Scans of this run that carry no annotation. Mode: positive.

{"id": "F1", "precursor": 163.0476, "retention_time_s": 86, "masses": [45.033, 57.072, 80.051, 84.087, 92.053, 106.070, 107.061, 115.051, 117.060, 118.104, 119.027, 120.083, 130.069, 132.083], "heights": [103, 103, 147, 103, 77, 138, 51, 51, 1000, 51, 51, 77, 821, 393]}

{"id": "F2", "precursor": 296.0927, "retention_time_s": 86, "masses": [57.036, 59.051, 75.029, 87.045, 89.064, 103.024, 112.947, 113.925, 115.024, 117.060, 123.061, 136.065, 149.032, 164.098], "heights": [239, 358, 239, 358, 239, 477, 119, 119, 119, 119, 239, 1000, 358, 824]}

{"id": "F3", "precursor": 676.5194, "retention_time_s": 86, "masses": [184.079, 676.515], "heights": [1000, 312]}

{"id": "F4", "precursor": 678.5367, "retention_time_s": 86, "masses": [184.079, 678.534], "heights": [1000, 408]}

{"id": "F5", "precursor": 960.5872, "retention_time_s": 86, "masses": [105.051, 136.069, 184.079, 298.108, 337.106, 381.051, 407.692, 419.907, 440.494, 468.325, 558.233, 559.449, 678.538, 796.570], "heights": [20, 20, 923, 264, 20, 20, 20, 20, 20, 20, 20, 20, 1000, 50]}

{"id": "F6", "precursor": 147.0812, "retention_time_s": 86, "masses": [42.035, 43.019, 44.051, 59.013, 60.047, 64.928, 70.030, 85.030, 87.057, 88.042, 91.054, 102.059, 113.025, 119.064], "heights": [42, 199, 82, 26, 421, 103, 438, 27, 74, 1000, 26, 120, 75, 46]}

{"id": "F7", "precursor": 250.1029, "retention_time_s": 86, "masses": [57.034, 59.051, 60.047, 67.018, 77.038, 88.042, 92.031, 97.030, 101.062, 119.033, 136.065, 171.885, 178.086, 227.972], "heights": [31, 56, 21, 31, 21, 21, 21, 21, 77, 31, 1000, 21, 21, 21]}

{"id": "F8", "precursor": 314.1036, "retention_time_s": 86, "masses": [55.056, 70.067, 71.090, 97.032, 103.027, 136.064, 137.062, 141.110, 143.021, 158.064, 162.079, 164.062, 178.079, 206.135], "heights": [25, 63, 25, 497, 25, 1000, 25, 38, 25, 38, 25, 63, 68, 25]}

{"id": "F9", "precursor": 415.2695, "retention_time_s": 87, "masses": [97.028, 133.090, 136.044, 139.052, 142.058, 142.905, 149.099, 155.075, 159.007, 161.120, 162.051, 163.066, 280.100, 397.344], "heights": [1000, 1000, 500, 500, 500, 500, 500, 500, 500, 500, 500, 500, 1000, 1000]}

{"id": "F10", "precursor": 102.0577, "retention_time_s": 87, "masses": [41.040, 42.035, 43.018, 44.016, 56.049, 57.034, 60.046, 85.031], "heights": [242, 137, 1000, 40, 105, 139, 678, 79]}

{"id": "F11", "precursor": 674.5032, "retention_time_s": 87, "masses": [50.933, 78.062, 79.931, 86.099, 184.081, 212.208, 287.087, 366.031, 437.282, 480.579, 523.662, 533.468, 539.059, 674.496], "heights": [71, 71, 71, 71, 1000, 71, 71, 71, 71, 71, 71, 143, 71, 323]}

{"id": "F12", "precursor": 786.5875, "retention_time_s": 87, "masses": [184.081], "heights": [1000]}

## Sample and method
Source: Homo sapiens
Instrument: ABI Sciex 6600 TripleTOF
This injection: genotype: wild type; strain: MCF-7; material: breast cancer cells; treatment: Wild-type; sample source: MCF-7 cell; chromatography: Reversed phase; ACQUITY UPLC BEH Amide (100 x 2.1mm,1.7um)
Dataset: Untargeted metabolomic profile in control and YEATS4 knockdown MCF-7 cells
